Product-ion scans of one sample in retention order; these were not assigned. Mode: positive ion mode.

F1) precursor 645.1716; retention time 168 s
|Mass|Int.|
|---:|---:|
|84.960|3|
|100.991|2|
|119.002|8|
|137.012|4|
|145.017|7|
|163.028|70|
|164.031|3|
|181.038|18|
|191.023|100|
|192.026|6|
|209.033|19|
|365.065|97|
|366.068|18|
|367.068|2|
|383.076|18|
|384.079|3|
|599.293|1|

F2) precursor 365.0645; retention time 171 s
|Mass|Int.|
|---:|---:|
|84.960|9|
|87.044|2|
|89.060|2|
|100.991|5|
|102.971|1|
|111.044|1|
|119.002|18|
|133.086|1|
|137.012|8|
|145.017|8|
|149.071|2|
|155.070|5|
|163.028|100|
|164.031|5|
|173.081|1|
|181.038|30|
|182.042|2|
|191.023|95|
|192.026|7|
|193.097|2|
|209.033|20|
|210.036|1|
|213.103|2|
|217.107|2|
|227.081|2|
|259.107|2|
|365.065|34|

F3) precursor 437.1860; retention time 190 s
|Mass|Int.|
|---:|---:|
|89.060|12|
|99.044|18|
|111.044|12|
|129.055|6|
|133.087|8|
|143.070|17|
|145.075|6|
|149.073|7|
|155.070|72|
|156.075|3|
|157.086|7|
|173.081|52|
|217.107|45|
|261.133|37|
|277.116|81|
|278.120|15|
|293.137|42|
|294.144|8|
|303.094|29|
|304.101|7|
|305.160|19|
|321.105|83|
|322.109|16|
|331.126|18|
|332.135|3|
|337.089|5|
|337.126|100|
|338.129|21|
|363.141|21|
|364.150|9|
|393.211|55|
|394.221|3|

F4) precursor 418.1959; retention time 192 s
|Mass|Int.|
|---:|---:|
|123.093|6|
|149.073|2|
|155.070|3|
|173.083|2|
|215.046|2|
|216.086|6|
|243.075|2|
|258.121|3|
|302.111|6|
|331.126|8|
|332.135|2|
|418.201|100|

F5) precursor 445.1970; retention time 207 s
|Mass|Int.|
|---:|---:|
|89.060|5|
|103.076|8|
|106.065|5|
|108.068|5|
|123.092|100|
|124.095|7|
|131.107|1|
|133.086|1|
|147.101|3|
|149.071|37|
|150.074|3|
|271.155|9|
|272.158|2|
|297.134|10|
|298.137|2|
|323.113|6|
|324.116|1|
|405.209|3|
|445.197|6|

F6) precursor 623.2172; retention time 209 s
|Mass|Int.|
|---:|---:|
|89.060|4|
|103.076|5|
|123.091|2|
|133.086|2|
|145.017|2|
|147.101|2|
|149.070|1|
|163.028|15|
|167.117|2|
|181.038|3|
|207.054|3|
|251.080|95|
|252.083|10|
|255.053|5|
|273.064|24|
|274.067|4|
|291.074|5|
|299.081|2|
|317.090|8|
|361.116|100|
|362.120|15|
|363.121|2|
|471.153|18|
|472.155|5|

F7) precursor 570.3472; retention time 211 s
|Mass|Int.|
|---:|---:|
|81.070|2|
|83.050|8|
|87.044|5|
|89.024|2|
|89.060|37|
|90.063|3|
|99.044|6|
|101.060|4|
|109.065|3|
|111.044|20|
|112.047|3|
|113.060|3|
|127.075|5|
|129.055|8|
|133.086|18|
|134.089|3|
|137.060|8|
|138.063|2|
|155.070|100|
|156.073|22|
|157.075|2|
|173.081|57|
|174.084|11|
|177.112|3|
|181.086|4|
|199.096|6|
|217.107|27|
|218.110|7|
|261.133|27|
|262.136|8|
|305.159|9|
|306.162|3|
|349.185|4|
|393.211|2|
|525.290|6|
|570.347|22|

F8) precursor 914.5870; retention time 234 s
|Mass|Int.|
|---:|---:|
|87.044|4|
|89.060|10|
|103.076|100|
|104.079|5|
|113.061|1|
|117.091|5|
|131.108|2|
|133.086|6|
|147.101|39|
|148.105|3|
|161.119|2|
|175.135|1|
|177.115|2|
|191.130|2|
|447.354|1|

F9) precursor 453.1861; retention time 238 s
|Mass|Int.|
|---:|---:|
|83.050|5|
|83.086|2|
|89.060|3|
|101.060|3|
|107.070|2|
|111.044|16|
|113.060|2|
|127.075|3|
|129.054|3|
|147.055|2|
|155.070|58|
|156.073|7|
|173.081|34|
|174.084|3|
|175.050|8|
|175.086|3|
|193.061|2|
|193.097|3|
|199.096|2|
|201.066|2|
|217.107|28|
|218.110|4|
|219.076|100|
|220.079|14|
|237.086|12|
|238.090|2|
|261.133|19|
|262.136|3|
|263.102|4|
|281.113|6|
|282.116|1|
|303.132|1|
|325.139|4|
|391.147|2|
|435.170|4|
|453.185|7|

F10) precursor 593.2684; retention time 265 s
|Mass|Int.|
|---:|---:|
|83.050|8|
|89.060|11|
|99.044|45|
|101.060|31|
|103.076|7|
|111.044|22|
|123.092|61|
|124.095|5|
|127.076|4|
|129.055|8|
|133.086|5|
|149.071|40|
|150.074|5|
|155.070|100|
|156.074|7|
|167.081|30|
|168.085|5|
|173.081|39|
|199.096|5|
|207.112|6|
|208.104|5|
|217.107|40|
|233.092|4|
|261.133|14|
|271.155|10|
|283.165|8|
|297.134|9|
|315.144|8|
|317.159|4|
|323.113|6|
|359.133|5|
|389.179|6|
|399.166|6|
|433.206|24|
|445.197|6|
|475.218|4|

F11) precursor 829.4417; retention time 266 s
|Mass|Int.|
|---:|---:|
|81.070|2|
|83.050|7|
|83.086|1|
|85.065|2|
|87.045|5|
|89.024|2|
|89.060|33|
|101.060|3|
|109.065|4|
|111.044|17|
|113.060|3|
|127.075|5|
|129.055|5|
|133.086|15|
|137.060|10|
|155.070|100|
|156.073|8|
|173.081|39|
|174.084|3|
|177.112|3|
|181.086|4|
|199.096|6|
|217.107|29|
|218.110|3|
|243.122|2|
|261.133|15|
|262.136|2|
|305.159|4|
|345.154|2|
|389.180|9|
|390.183|2|
|433.207|7|
|434.209|1|
|477.232|6|
|478.236|2|
|521.260|2|

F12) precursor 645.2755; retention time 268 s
|Mass|Int.|
|---:|---:|
|83.050|6|
|89.060|11|
|107.070|17|
|111.044|26|
|129.055|7|
|149.071|56|
|150.074|5|
|155.070|100|
|156.073|9|
|167.081|6|
|173.081|30|
|175.050|6|
|175.086|9|
|193.097|48|
|194.100|5|
|215.118|5|
|217.107|50|
|218.110|6|
|219.076|78|
|220.079|11|
|231.112|6|
|241.097|11|
|255.133|8|
|259.107|21|
|261.133|7|
|277.154|7|
|281.113|18|
|303.133|8|
|321.144|9|
|323.113|6|
|347.160|7|
|365.170|46|
|366.173|11|
|391.148|5|
|435.175|6|
|645.275|13|

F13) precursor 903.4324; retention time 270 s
|Mass|Int.|
|---:|---:|
|83.050|6|
|111.044|17|
|127.075|3|
|129.055|6|
|149.071|15|
|155.070|100|
|156.073|8|
|173.081|30|
|174.084|3|
|175.050|5|
|175.087|5|
|193.097|23|
|194.100|2|
|199.096|3|
|213.102|9|
|215.118|3|
|217.107|36|
|218.110|3|
|231.112|7|
|241.097|3|
|255.133|2|
|259.107|33|
|260.110|5|
|261.133|10|
|303.133|6|
|347.159|2|
|365.170|17|
|366.174|3|
|389.180|5|
|433.206|19|
|434.209|4|
|477.232|3|
|581.270|5|
|649.306|9|
|650.310|3|
|903.431|2|

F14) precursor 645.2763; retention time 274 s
|Mass|Int.|
|---:|---:|
|83.050|6|
|89.060|12|
|107.070|19|
|111.044|26|
|129.055|7|
|149.071|63|
|155.070|100|
|156.073|10|
|167.081|6|
|173.081|34|
|175.050|7|
|175.086|10|
|193.097|49|
|194.100|5|
|213.102|6|
|215.118|5|
|217.107|57|
|218.110|7|
|219.076|84|
|220.079|11|
|231.112|6|
|241.097|10|
|255.133|9|
|259.107|29|
|261.133|8|
|277.154|7|
|281.113|22|
|303.134|7|
|321.145|7|
|323.113|8|
|347.160|6|
|365.170|51|
|366.174|12|
|391.149|6|
|435.176|6|
|645.276|12|

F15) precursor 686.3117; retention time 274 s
|Mass|Int.|
|---:|---:|
|83.050|6|
|89.060|5|
|101.060|3|
|107.070|4|
|111.044|17|
|127.075|3|
|129.055|5|
|155.070|100|
|156.073|10|
|173.081|41|
|174.084|4|
|175.050|3|
|193.097|3|
|199.096|4|
|201.066|4|
|217.107|50|
|218.110|5|
|219.076|69|
|220.079|10|
|237.087|8|
|261.133|19|
|262.136|3|
|263.102|6|
|281.113|10|
|325.139|6|
|345.154|4|
|389.180|25|
|390.183|5|
|391.147|4|
|433.206|14|
|434.209|3|
|435.174|9|
|477.233|9|
|651.273|4|
|669.285|27|
|670.288|12|

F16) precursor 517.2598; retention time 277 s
|Mass|Int.|
|---:|---:|
|83.050|8|
|87.044|4|
|89.024|4|
|89.060|28|
|101.060|5|
|102.092|6|
|103.076|23|
|111.044|35|
|113.060|5|
|121.101|10|
|127.075|4|
|129.055|8|
|131.085|6|
|133.086|14|
|147.101|6|
|149.096|43|
|150.099|5|
|155.070|100|
|156.074|9|
|173.081|34|
|174.084|3|
|177.091|11|
|179.000|3|
|193.122|5|
|195.101|7|
|217.107|31|
|219.076|4|
|221.117|5|
|239.127|12|
|251.080|6|
|261.133|7|
|289.037|9|
|455.228|4|
|473.238|6|
|499.253|5|
|517.264|30|

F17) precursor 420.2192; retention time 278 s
|Mass|Int.|
|---:|---:|
|83.050|17|
|84.053|6|
|101.060|19|
|102.063|6|
|111.044|55|
|112.048|23|
|113.049|7|
|127.075|7|
|129.055|33|
|130.058|13|
|131.060|5|
|147.065|9|
|148.068|4|
|155.070|100|
|156.073|67|
|157.075|45|
|158.078|6|
|173.081|76|
|174.084|51|
|175.086|46|
|176.089|6|
|183.101|6|
|184.105|4|
|217.107|35|
|218.110|31|
|219.112|39|
|220.115|8|
|227.128|4|
|228.082|4|
|228.131|4|
|229.133|5|
|346.157|7|
|347.159|26|
|348.162|8|
|375.191|5|
|420.220|21|

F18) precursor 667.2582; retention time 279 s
|Mass|Int.|
|---:|---:|
|83.050|1|
|89.060|3|
|103.076|4|
|107.070|1|
|111.044|4|
|127.076|1|
|129.055|2|
|133.086|2|
|147.102|1|
|155.070|24|
|173.081|10|
|193.098|1|
|199.096|1|
|200.237|5|
|217.107|13|
|219.076|15|
|225.042|3|
|237.087|2|
|245.103|1|
|261.133|3|
|263.102|2|
|281.113|2|
|325.139|1|
|345.153|1|
|389.180|5|
|391.146|1|
|405.164|1|
|431.141|1|
|433.207|3|
|435.175|2|
|477.232|1|
|493.215|3|
|501.184|1|
|519.191|2|
|623.268|1|
|667.258|100|

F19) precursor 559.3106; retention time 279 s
|Mass|Int.|
|---:|---:|
|83.086|7|
|89.060|2|
|103.076|2|
|106.065|1|
|123.092|14|
|124.095|1|
|133.086|1|
|149.071|18|
|150.074|2|
|155.070|3|
|167.081|100|
|168.085|10|
|173.081|1|
|193.096|1|
|217.107|1|
|249.160|2|
|297.134|4|
|315.145|5|
|316.148|1|
|341.124|2|
|342.116|1|
|359.134|42|
|360.137|9|
|414.213|1|
|441.213|8|
|442.215|3|

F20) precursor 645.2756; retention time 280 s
|Mass|Int.|
|---:|---:|
|83.050|6|
|89.060|11|
|107.070|20|
|111.044|31|
|129.055|5|
|149.071|64|
|150.075|6|
|155.070|100|
|156.074|10|
|173.081|35|
|175.050|9|
|175.086|11|
|193.097|50|
|194.100|6|
|213.102|10|
|215.118|7|
|217.107|68|
|218.110|8|
|219.076|88|
|220.080|12|
|231.112|6|
|241.097|9|
|255.134|9|
|259.107|32|
|260.111|6|
|261.133|9|
|281.113|20|
|303.133|6|
|321.144|8|
|323.113|12|
|347.159|5|
|365.170|52|
|366.173|11|
|391.149|6|
|435.176|7|
|645.275|11|

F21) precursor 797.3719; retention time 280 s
|Mass|Int.|
|---:|---:|
|83.050|8|
|111.044|23|
|127.075|4|
|129.055|7|
|149.071|9|
|155.070|100|
|156.073|10|
|173.081|28|
|174.084|3|
|175.050|6|
|175.087|5|
|193.097|17|
|199.096|3|
|213.102|8|
|215.118|4|
|217.107|22|
|218.110|4|
|231.113|14|
|241.097|7|
|251.080|7|
|259.107|41|
|260.111|6|
|261.133|4|
|285.123|6|
|303.134|11|
|347.160|4|
|361.116|5|
|365.170|6|
|389.181|4|
|433.207|6|
|434.210|3|
|475.207|7|
|519.234|4|
|691.307|3|
|753.340|3|
|797.369|14|

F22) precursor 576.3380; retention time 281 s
|Mass|Int.|
|---:|---:|
|83.086|6|
|89.060|4|
|103.076|6|
|111.044|1|
|123.092|15|
|133.086|2|
|147.101|2|
|149.071|17|
|150.074|2|
|155.070|3|
|167.081|100|
|168.085|10|
|193.097|2|
|219.077|2|
|249.160|2|
|297.132|1|
|315.145|5|
|316.148|1|
|323.115|1|
|341.124|2|
|359.135|42|
|360.138|10|
|441.213|16|
|442.216|5|
|523.291|3|
|524.296|2|
|541.301|1|

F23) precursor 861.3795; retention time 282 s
|Mass|Int.|
|---:|---:|
|83.050|5|
|89.060|6|
|107.071|8|
|111.044|22|
|129.055|7|
|149.071|39|
|155.070|100|
|156.074|8|
|173.081|33|
|175.050|10|
|175.086|11|
|193.097|32|
|199.097|4|
|213.102|16|
|215.118|5|
|217.107|42|
|219.076|47|
|220.080|5|
|241.097|5|
|255.134|5|
|259.107|37|
|260.111|5|
|261.133|10|
|281.113|7|
|303.134|5|
|323.113|9|
|365.170|28|
|366.173|6|
|367.139|5|
|389.180|5|
|391.148|8|
|429.176|7|
|433.206|18|
|435.173|5|
|581.271|8|
|861.372|24|

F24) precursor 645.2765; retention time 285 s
|Mass|Int.|
|---:|---:|
|83.050|7|
|89.060|14|
|107.071|24|
|111.044|33|
|129.055|6|
|149.071|78|
|150.074|6|
|155.070|100|
|156.073|9|
|173.081|45|
|175.050|12|
|175.086|13|
|193.097|56|
|194.100|7|
|199.096|7|
|213.102|16|
|215.118|8|
|217.107|89|
|218.110|10|
|219.076|99|
|220.079|13|
|231.113|7|
|241.097|8|
|255.133|11|
|259.107|45|
|260.111|7|
|261.133|13|
|281.113|22|
|285.087|6|
|323.114|24|
|365.170|50|
|366.173|11|
|367.139|9|
|429.176|6|
|435.176|7|
|645.276|9|

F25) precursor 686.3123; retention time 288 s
|Mass|Int.|
|---:|---:|
|83.050|5|
|89.060|4|
|107.071|5|
|111.044|17|
|127.075|3|
|129.055|5|
|155.070|100|
|156.073|9|
|173.081|45|
|174.084|4|
|199.096|4|
|201.066|3|
|217.107|49|
|218.110|6|
|219.076|73|
|220.079|9|
|237.087|8|
|261.133|23|
|262.137|3|
|263.102|6|
|281.113|13|
|325.139|10|
|345.154|3|
|347.160|3|
|389.180|26|
|390.184|6|
|391.147|5|
|433.206|13|
|434.210|4|
|435.175|12|
|436.179|3|
|477.233|7|
|607.250|3|
|651.274|3|
|669.286|21|
|670.289|9|

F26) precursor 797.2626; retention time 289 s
|Mass|Int.|
|---:|---:|
|87.045|5|
|103.076|2|
|111.044|2|
|130.159|3|
|145.016|2|
|155.070|13|
|156.074|1|
|163.028|9|
|173.081|4|
|181.038|3|
|207.054|2|
|217.107|5|
|219.076|1|
|251.080|83|
|252.083|7|
|255.053|4|
|261.132|1|
|273.064|19|
|274.067|2|
|291.075|5|
|299.080|1|
|303.142|1|
|317.090|6|
|361.117|100|
|362.120|17|
|363.122|2|
|433.206|3|
|471.153|26|
|472.157|7|
|577.216|5|
|578.218|2|

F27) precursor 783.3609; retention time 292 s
|Mass|Int.|
|---:|---:|
|83.050|11|
|89.061|11|
|101.061|4|
|103.077|10|
|111.044|39|
|127.076|4|
|129.055|15|
|133.087|4|
|136.063|5|
|147.066|7|
|149.071|16|
|155.070|100|
|156.076|9|
|173.081|48|
|175.088|4|
|185.081|15|
|193.099|4|
|199.099|4|
|217.107|45|
|218.114|4|
|219.078|7|
|223.110|3|
|229.110|3|
|231.116|4|
|259.112|24|
|261.136|4|
|273.067|6|
|365.173|3|
|389.187|10|
|401.187|13|
|428.160|9|
|433.206|15|
|450.168|8|
|617.279|23|
|618.290|5|
|649.321|4|

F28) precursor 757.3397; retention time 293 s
|Mass|Int.|
|---:|---:|
|83.050|6|
|89.061|8|
|101.061|2|
|103.077|2|
|107.071|5|
|111.044|17|
|127.075|4|
|129.055|6|
|133.087|2|
|137.062|2|
|151.096|5|
|155.070|100|
|156.074|9|
|173.081|36|
|174.087|3|
|175.053|2|
|199.097|3|
|201.069|2|
|217.107|36|
|218.114|4|
|219.076|58|
|220.080|7|
|237.087|3|
|261.133|24|
|262.137|3|
|263.102|6|
|281.113|6|
|325.139|8|
|389.179|8|
|391.156|2|
|433.206|13|
|434.217|2|
|435.175|6|
|477.234|12|
|478.239|3|
|651.293|2|

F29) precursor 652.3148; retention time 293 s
|Mass|Int.|
|---:|---:|
|83.050|10|
|83.086|2|
|84.053|3|
|85.065|1|
|89.024|2|
|101.060|3|
|111.044|22|
|112.047|7|
|113.050|1|
|113.060|3|
|127.075|6|
|128.079|2|
|129.054|4|
|130.058|1|
|137.059|1|
|155.070|100|
|156.073|48|
|157.075|21|
|158.078|3|
|173.081|23|
|174.084|10|
|175.086|6|
|199.096|2|
|200.100|1|
|217.107|23|
|218.110|15|
|219.112|9|
|220.115|2|
|261.133|1|
|390.183|2|
|391.185|2|
|434.210|1|
|435.211|2|
|607.285|4|
|608.288|2|
|652.314|10|

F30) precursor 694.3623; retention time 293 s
|Mass|Int.|
|---:|---:|
|83.050|4|
|83.086|1|
|89.060|1|
|101.060|2|
|111.044|13|
|113.060|1|
|127.075|3|
|129.055|3|
|137.060|1|
|155.070|100|
|156.073|7|
|173.081|28|
|174.084|2|
|199.096|4|
|217.107|37|
|218.110|3|
|261.133|5|
|345.154|2|
|389.180|7|
|433.207|5|
|561.253|1|
|605.280|6|
|649.306|50|
|650.310|7|
|651.315|1|
|694.360|7|

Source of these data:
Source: Homo sapiens
Acquired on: Q Exactive
Study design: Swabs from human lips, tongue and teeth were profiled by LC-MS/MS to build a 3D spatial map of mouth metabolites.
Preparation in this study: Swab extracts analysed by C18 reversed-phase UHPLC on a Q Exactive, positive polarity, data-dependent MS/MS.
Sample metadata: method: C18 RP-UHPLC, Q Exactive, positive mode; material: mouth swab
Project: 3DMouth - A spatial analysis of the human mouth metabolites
